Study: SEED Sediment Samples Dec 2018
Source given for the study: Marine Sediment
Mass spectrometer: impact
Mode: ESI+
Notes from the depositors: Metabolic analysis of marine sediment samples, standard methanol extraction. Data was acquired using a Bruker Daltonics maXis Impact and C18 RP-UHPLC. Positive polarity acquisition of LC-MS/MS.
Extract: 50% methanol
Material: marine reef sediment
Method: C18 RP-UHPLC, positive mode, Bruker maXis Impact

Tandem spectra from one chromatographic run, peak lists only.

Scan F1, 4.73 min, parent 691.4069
> 137.1318 77
> 149.0208 73
> 178.0485 35
> 302.1722 135
> 319.2018 58
> 331.2028 547
> 332.2052 93
> 361.2171 55
> 390.2388 64
> 689.3802 30
> 691.4066 1000

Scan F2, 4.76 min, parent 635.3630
> 137.1335 40
> 178.8890 15
> 199.1325 42
> 200.1434 15
> 284.1629 36
> 301.1907 16
> 448.2194 30
> 449.2128 27
> 463.2483 16
> 584.3441 28
> 602.3570 23
> 603.3437 16
> 632.3586 26
> 633.3997 233
> 635.3616 1000

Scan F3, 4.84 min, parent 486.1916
> 81.0713 55
> 95.0869 129
> 137.1320 493
> 138.1361 84
> 149.0235 1000
> 150.0267 77
> 154.1579 58
> 166.0493 268
> 171.0044 153
> 178.0477 70
> 222.9919 82
> 240.0169 75
> 241.0035 64
> 259.0135 51
> 302.1762 162
> 319.2031 74
> 352.0156 127
> 370.0251 172
> 388.0385 365
> 389.0376 70
> 405.0555 59
> 486.1890 127

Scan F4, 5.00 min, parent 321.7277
> 81.0711 67
> 95.0855 99
> 121.0272 93
> 123.1189 53
> 137.1316 158
> 140.1424 83
> 149.0236 1000
> 150.0294 42
> 154.1603 89
> 166.0499 236
> 184.1317 47

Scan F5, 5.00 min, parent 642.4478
> 89.0625 25
> 121.0745 29
> 133.0850 39
> 140.1433 917
> 141.1473 99
> 143.1073 48
> 177.1135 33
> 199.1317 111
> 213.1508 28
> 215.1248 41
> 302.1764 71
> 319.2047 53
> 338.2711 37
> 339.2747 24
> 361.2050 34
> 503.3140 56
> 602.0114 28
> 639.0240 23
> 639.3705 24
> 642.4462 1000

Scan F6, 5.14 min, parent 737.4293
> 213.1487 81
> 351.2038 85
> 352.2153 23
> 413.1804 125
> 414.1742 26
> 431.1842 23
> 695.3812 46
> 696.4001 23
> 713.0812 20
> 737.4300 1000

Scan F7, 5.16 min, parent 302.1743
> 81.0705 140
> 95.0866 103
> 96.0859 26
> 109.1020 30
> 137.1321 96
> 149.0224 963
> 150.0260 123
> 166.0514 150
> 167.0542 25
> 219.0850 30
> 226.2120 25
> 302.1745 1000

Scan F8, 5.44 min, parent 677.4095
> 200.9496 23
> 675.3926 1000
> 677.4062 464

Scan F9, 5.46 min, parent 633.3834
> 239.1647 30
> 633.3830 1000

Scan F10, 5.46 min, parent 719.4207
> 716.4046 75
> 717.4222 56
> 719.4198 1000

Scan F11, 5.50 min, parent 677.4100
> 674.3960 38
> 675.3819 24
> 677.4094 1000

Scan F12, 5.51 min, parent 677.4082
> 137.1330 207
> 138.1323 56
> 148.0405 61
> 154.1579 85
> 284.1618 121
> 301.1894 59
> 356.1992 82
> 438.3173 64
> 448.2266 68
> 449.2286 249
> 450.2221 115
> 455.3533 64
> 479.2333 75
> 508.3682 45
> 509.3555 127
> 585.3496 92
> 603.3610 293
> 604.3643 70
> 674.3953 857
> 675.0499 45
> 675.4053 276
> 677.4075 1000

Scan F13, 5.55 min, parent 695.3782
> 241.1784 76
> 693.3734 27
> 695.3787 1000

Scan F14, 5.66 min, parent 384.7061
> 81.0704 37
> 95.0861 66
> 121.0283 80
> 133.0289 38
> 137.1320 203
> 138.1351 24
> 148.0394 152
> 149.0231 1000
> 150.0262 107
> 154.1582 73
> 165.0667 54
> 166.0497 139
> 167.0557 21
> 255.1412 23
> 284.1655 102
> 285.1645 31
> 301.1908 21
> 302.1770 37
> 314.0669 44

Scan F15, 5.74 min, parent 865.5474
> 319.2229 12
> 323.2584 60
> 324.2669 20
> 821.3227 11
> 827.3298 22
> 828.3345 9
> 833.3506 30
> 834.5026 11
> 845.3329 16
> 846.3323 15
> 861.5219 33
> 862.4119 22
> 862.5274 79
> 863.5295 77
> 865.5500 1000

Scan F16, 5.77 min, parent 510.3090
> 149.0228 45
> 323.2581 151
> 471.1856 94
> 472.1884 48
> 507.8018 81
> 508.2859 94
> 508.7862 58
> 510.3075 1000

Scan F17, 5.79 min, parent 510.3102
> 95.0867 42
> 279.2325 68
> 287.0642 55
> 323.2560 127
> 508.2979 149
> 508.7940 62
> 510.3070 1000

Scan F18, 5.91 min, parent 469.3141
> 127.0370 24
> 171.0617 58
> 173.0764 31
> 185.1535 29
> 215.0940 21
> 259.1165 249
> 260.1218 63
> 261.1285 25
> 321.2375 20
> 351.2036 16
> 401.2187 31
> 467.2986 48
> 469.3143 1000

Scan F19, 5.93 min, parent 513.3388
> 173.0760 22
> 215.0909 72
> 217.1071 46
> 259.1173 19
> 287.0597 34
> 303.1404 247
> 304.1458 28
> 305.1489 21
> 311.1232 20
> 321.2450 25
> 511.1495 22
> 511.3293 49
> 513.3397 1000

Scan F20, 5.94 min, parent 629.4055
> 105.0337 115
> 122.0617 64
> 137.1339 258
> 154.1592 239
> 258.1865 180
> 284.1627 68
> 288.9168 53
> 311.1284 68
> 355.2058 64
> 372.2307 162
> 405.2249 202
> 406.2134 71
> 422.2496 59
> 508.3608 55
> 558.3653 70
> 559.3793 66
> 607.3608 56
> 626.3616 75
> 627.0511 61
> 629.4100 1000

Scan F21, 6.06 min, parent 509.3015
> 107.0864 127
> 109.1015 141
> 133.0846 84
> 196.0863 99
> 287.0634 177
> 295.2230 99
> 323.2627 205
> 431.1738 139
> 506.2927 92
> 509.3020 1000

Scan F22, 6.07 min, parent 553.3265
> 89.0602 68
> 295.2272 61
> 324.2607 68
> 479.2575 64
> 551.3166 74
> 553.3293 1000

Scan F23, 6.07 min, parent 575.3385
> 89.0590 85
> 323.2534 166
> 572.8434 92
> 573.3204 124
> 575.3386 1000

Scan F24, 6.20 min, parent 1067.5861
> 137.1305 23
> 154.1601 18
> 300.2109 19
> 301.1956 22
> 302.1761 88
> 303.1776 24
> 307.2643 16
> 448.2214 39
> 449.2200 35
> 466.2327 62
> 467.2385 24
> 584.3499 19
> 601.3708 24
> 602.3588 156
> 603.3639 93
> 748.4070 61
> 749.4105 42
> 766.4163 59
> 767.4102 19
> 902.5395 40
> 903.5507 24
> 1067.5845 1000

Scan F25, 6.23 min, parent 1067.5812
> 300.2074 63
> 302.1804 94
> 448.2187 66
> 449.2144 49
> 466.2337 95
> 602.3605 183
> 603.3535 73
> 748.4254 63
> 766.4217 136
> 902.5272 77
> 1067.5863 1000

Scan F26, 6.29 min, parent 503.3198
> 199.1673 52
> 299.0582 39
> 447.2360 29
> 503.3193 1000

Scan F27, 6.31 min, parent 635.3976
> 133.0866 19
> 226.9474 22
> 307.2590 51
> 612.0225 29
> 612.3619 16
> 612.7026 19
> 618.0173 16
> 632.3789 20
> 633.3796 41
> 635.3963 1000

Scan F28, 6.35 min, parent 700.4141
> 95.0865 28
> 133.0862 78
> 144.0748 22
> 245.2255 18
> 307.2621 164
> 308.2674 21
> 393.2047 24
> 481.2594 19
> 525.2895 23
> 613.3402 26
> 644.0171 28
> 656.0514 46
> 656.3896 50
> 656.7291 28
> 657.3785 20
> 684.9110 19
> 685.3970 56
> 685.7542 27
> 698.0793 44
> 698.4004 19
> 698.7415 32
> 700.4127 1000

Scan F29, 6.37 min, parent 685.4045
> 89.0608 43
> 123.1160 23
> 133.0846 15
> 166.0959 17
> 177.1117 21
> 307.2621 112
> 308.2675 39
> 349.1850 21
> 393.2061 15
> 481.2612 26
> 525.2866 31
> 625.8447 14
> 641.3793 25
> 641.7200 20
> 642.0492 20
> 642.3874 16
> 651.8790 24
> 670.7254 22
> 682.4070 16
> 683.3964 46
> 683.7289 82
> 685.4027 1000

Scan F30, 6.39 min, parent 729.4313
> 89.0603 27
> 95.0850 14
> 133.0873 45
> 177.1114 14
> 245.2251 24
> 307.2641 128
> 308.2654 26
> 481.2572 19
> 525.2889 25
> 569.3263 19
> 613.3417 20
> 626.6672 15
> 641.7145 17
> 657.3611 14
> 671.0605 15
> 685.4017 68
> 685.7409 76
> 686.0702 50
> 686.4020 25
> 727.4285 33
> 727.7552 77
> 729.4299 1000

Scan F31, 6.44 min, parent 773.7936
> 133.0859 78
> 177.1134 51
> 226.9489 75
> 307.2631 198
> 308.2643 31
> 525.2833 45
> 581.3109 36
> 685.4050 34
> 702.4198 32
> 729.4294 121
> 729.7533 78
> 730.1028 63
> 737.4597 132
> 737.9545 78
> 738.4476 35
> 759.1152 41
> 759.4562 60
> 771.3715 410
> 771.4590 71
> 771.7984 42
> 772.1199 41
> 773.7905 1000

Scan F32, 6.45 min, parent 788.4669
> 133.0849 116
> 177.1113 66
> 262.9211 54
> 307.2645 134
> 657.3639 56
> 701.3961 64
> 744.1135 87
> 744.4409 99
> 759.4848 83
> 759.9608 150
> 786.4510 46
> 788.4642 1000

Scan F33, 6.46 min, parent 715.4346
> 89.0605 21
> 133.0871 28
> 155.0961 10
> 158.9628 11
> 166.0873 9
> 177.1123 18
> 226.9482 13
> 307.2637 72
> 481.2591 8
> 646.0490 12
> 649.3961 12
> 649.9002 10
> 675.7425 9
> 690.0746 17
> 690.4127 26
> 690.7454 10
> 712.0872 10
> 712.9296 16
> 713.4203 12
> 715.4340 1000

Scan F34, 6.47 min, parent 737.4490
> 89.0604 14
> 95.0865 7
> 133.0831 27
> 145.0875 9
> 177.1113 18
> 245.2296 8
> 263.2361 6
> 307.2635 98
> 308.2680 17
> 671.4026 17
> 671.9180 7
> 672.4108 7
> 690.0756 7
> 719.4231 7
> 734.1002 21
> 734.4344 49
> 734.7720 19
> 734.9440 6
> 735.0984 12
> 735.4382 7
> 735.4805 6
> 737.4480 1000

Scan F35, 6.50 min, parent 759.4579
> 89.0598 15
> 133.0847 30
> 177.1099 13
> 307.2611 90
> 308.2635 20
> 693.4192 15
> 693.9152 8
> 734.4296 7
> 756.4479 11
> 756.9476 8
> 757.4538 7
> 759.4561 1000

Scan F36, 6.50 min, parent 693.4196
> 81.0700 7
> 89.0598 20
> 95.0849 6
> 133.0848 45
> 177.1101 17
> 263.2343 8
> 307.2617 126
> 308.2664 26
> 646.0463 23
> 646.3788 24
> 646.7125 16
> 675.3983 24
> 675.7317 15
> 676.0712 7
> 690.0698 126
> 690.4055 202
> 690.7386 109
> 690.9102 15
> 691.0724 60
> 691.4097 28
> 691.7430 10
> 693.4172 1000

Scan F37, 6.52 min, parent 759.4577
> 89.0598 22
> 133.0850 39
> 177.1107 17
> 263.2346 5
> 307.2610 131
> 308.2642 22
> 693.4165 12
> 693.9230 10
> 734.4360 5
> 756.4460 19
> 756.9477 15
> 757.4460 9
> 759.4556 1000

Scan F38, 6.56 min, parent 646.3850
> 87.0451 10
> 89.0603 34
> 133.0860 55
> 177.1125 14
> 245.2274 10
> 284.1964 15
> 306.7092 8
> 307.2626 109
> 308.2693 18
> 393.2150 8
> 437.2342 10
> 525.2816 13
> 569.3188 13
> 602.0205 83
> 602.3555 46
> 602.6926 32
> 613.3392 9
> 644.0403 34
> 644.3778 28
> 644.7108 12
> 646.3832 1000

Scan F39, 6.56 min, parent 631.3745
> 89.0601 30
> 109.0996 12
> 123.1177 12
> 133.0869 34
> 306.2027 12
> 307.2634 86
> 308.2650 24
> 393.2119 11
> 437.2346 13
> 449.2373 11
> 525.2894 17
> 569.3177 16
> 587.3472 38
> 587.6805 40
> 588.0136 21
> 613.3408 11
> 627.8830 55
> 628.3804 34
> 628.8927 12
> 629.3674 24
> 629.7010 37
> 631.3729 1000

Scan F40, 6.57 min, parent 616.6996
> 89.0604 59
> 133.0857 64
> 269.9363 23
> 287.9479 26
> 289.9448 23
> 307.2631 157
> 308.2655 28
> 331.9553 42
> 351.9610 25
> 393.9731 75
> 413.9818 51
> 415.9723 50
> 437.2380 24
> 455.9871 51
> 475.9953 71
> 477.9892 122
> 540.0054 229
> 558.0177 115
> 572.6794 39
> 573.0048 32
> 614.6901 32
> 616.6978 1000

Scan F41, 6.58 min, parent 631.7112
> 89.0585 20
> 95.0866 12
> 123.1186 15
> 124.0827 13
> 133.0854 30
> 284.1690 11
> 305.1559 13
> 307.2623 87
> 308.2652 24
> 437.2429 14
> 493.2608 12
> 587.3455 56
> 587.6874 36
> 588.0067 16
> 588.3433 16
> 616.6870 14
> 628.3852 47
> 628.8876 24
> 629.3594 24
> 629.9005 13
> 630.0418 32
> 631.7094 1000

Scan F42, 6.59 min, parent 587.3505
> 83.0895 17
> 89.0597 61
> 95.0835 18
> 133.0886 24
> 166.0890 44
> 177.1114 31
> 179.1769 22
> 284.1996 18
> 307.2609 123
> 308.2661 18
> 437.2332 36
> 527.1056 17
> 537.2931 17
> 543.3279 19
> 558.0098 40
> 569.3046 17
> 583.8538 41
> 584.3552 17
> 585.3426 23
> 585.6725 29
> 587.3467 1000

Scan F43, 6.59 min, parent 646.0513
> 89.0619 68
> 133.0847 138
> 177.1100 53
> 213.1846 181
> 214.1867 59
> 227.1988 49
> 307.2601 129
> 371.1752 51
> 499.2579 44
> 599.0142 35
> 602.0305 134
> 602.3523 94
> 602.6972 111
> 644.0150 78
> 644.3896 111
> 646.0497 1000

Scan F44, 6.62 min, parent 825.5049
> 226.9501 48
> 307.2625 73
> 759.9557 60
> 821.4955 41
> 821.9813 45
> 822.4905 119
> 823.4857 141
> 825.5091 1000

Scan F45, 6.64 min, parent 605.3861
> 200.9546 73
> 262.9238 50
> 523.3193 55
> 602.3500 71
> 605.3878 1000

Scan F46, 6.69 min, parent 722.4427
> 89.0598 9
> 133.0846 21
> 177.1132 11
> 307.2640 62
> 308.2658 13
> 334.2830 6
> 656.3978 6
> 656.9138 7
> 719.4355 8
> 719.9312 9
> 720.9062 5
> 722.4426 1000

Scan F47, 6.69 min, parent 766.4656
> 90.9786 10
> 133.0869 11
> 177.1131 19
> 226.9518 12
> 305.2495 9
> 307.2620 71
> 308.2652 18
> 699.4219 10
> 700.4309 100
> 700.9290 59
> 701.4407 33
> 764.4565 15
> 766.4694 1000

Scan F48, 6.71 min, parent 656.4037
> 89.0608 7
> 133.0862 7
> 177.1113 6
> 307.2626 46
> 308.2662 13
> 590.3628 26
> 590.8657 14
> 599.3484 6
> 653.3896 8
> 656.4027 1000

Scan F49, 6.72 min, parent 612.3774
> 89.0605 7
> 133.0865 7
> 177.1121 6
> 307.2632 54
> 308.2665 11
> 555.3260 8
> 609.3681 7
> 609.8686 6
> 612.3764 1000

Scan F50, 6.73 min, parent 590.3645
> 89.0605 9
> 133.0865 9
> 307.2636 54
> 308.2663 12
> 533.3113 6
> 533.8136 5
> 587.3539 7
> 590.3636 1000

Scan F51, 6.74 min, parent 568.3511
> 89.0607 9
> 95.0865 8
> 133.0860 17
> 307.2624 55
> 308.2649 15
> 502.3112 8
> 565.3444 7
> 565.8442 7
> 568.3500 1000

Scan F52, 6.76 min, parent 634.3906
> 89.0604 12
> 133.0867 10
> 177.1119 6
> 307.2626 55
> 308.2654 9
> 568.3487 9
> 630.4240 5
> 631.4294 38
> 631.8810 6
> 632.4349 9
> 634.3895 1000

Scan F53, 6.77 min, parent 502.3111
> 89.0606 40
> 95.0845 30
> 99.0435 23
> 109.0996 15
> 121.1018 17
> 123.1180 19
> 133.0853 44
> 177.1127 36
> 245.2270 24
> 281.0444 16
> 299.0588 15
> 307.2620 156
> 308.2642 83
> 431.2701 19
> 469.2897 14
> 485.3065 20
> 497.3463 15
> 498.3493 28
> 499.3003 37
> 499.3522 481
> 500.3535 134
> 502.3109 1000

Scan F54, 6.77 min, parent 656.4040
> 89.0613 6
> 133.0857 12
> 177.1111 5
> 307.2642 53
> 308.2668 35
> 309.2705 15
> 585.3995 6
> 590.3648 48
> 590.8657 22
> 591.3672 9
> 653.8844 6
> 656.4031 1000

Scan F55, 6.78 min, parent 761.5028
> 759.4782 6
> 761.5020 1000

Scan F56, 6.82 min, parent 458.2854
> 89.0603 58
> 133.0871 38
> 135.1178 22
> 194.9362 25
> 306.2119 34
> 307.2606 94
> 441.2917 27
> 458.2852 1000

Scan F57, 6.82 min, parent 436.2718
> 89.0616 31
> 307.2597 36
> 436.2712 1000

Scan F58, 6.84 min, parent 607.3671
> 89.0604 8
> 133.0856 9
> 227.2006 99
> 228.2023 15
> 307.2621 23
> 541.3247 6
> 607.3663 1000

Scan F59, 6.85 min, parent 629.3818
> 133.0853 7
> 227.2007 83
> 228.2042 14
> 563.3400 54
> 563.8453 25
> 564.3469 5
> 629.3802 1000

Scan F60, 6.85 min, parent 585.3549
> 133.0864 9
> 227.2001 93
> 228.2027 16
> 519.3158 10
> 519.8146 6
> 585.3533 1000

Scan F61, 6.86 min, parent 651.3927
> 89.0608 16
> 227.2002 101
> 228.2052 25
> 307.2635 100
> 519.3150 10
> 541.3279 19
> 563.3362 37
> 563.8315 10
> 585.2935 9
> 585.3525 195
> 585.8578 142
> 586.3513 54
> 586.8613 10
> 648.8953 15
> 649.3702 11
> 651.3928 1000

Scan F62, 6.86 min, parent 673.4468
> 89.0606 12
> 133.0881 9
> 200.9515 10
> 216.9226 10
> 227.1991 20
> 519.3152 20
> 519.8186 13
> 541.3228 38
> 541.8220 16
> 563.3394 30
> 563.8416 14
> 585.3524 17
> 585.8603 12
> 607.3656 79
> 607.8627 53
> 608.3703 19
> 671.4263 16
> 671.7177 10
> 673.4492 1000

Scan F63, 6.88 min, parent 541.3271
> 89.0616 7
> 133.0851 12
> 177.1120 5
> 227.2004 122
> 228.2030 22
> 233.0670 6
> 431.2585 13
> 431.7649 6
> 439.2408 5
> 453.2767 7
> 475.2877 35
> 475.7896 16
> 476.2868 7
> 483.2707 6
> 538.3163 8
> 538.8171 8
> 541.3264 1000
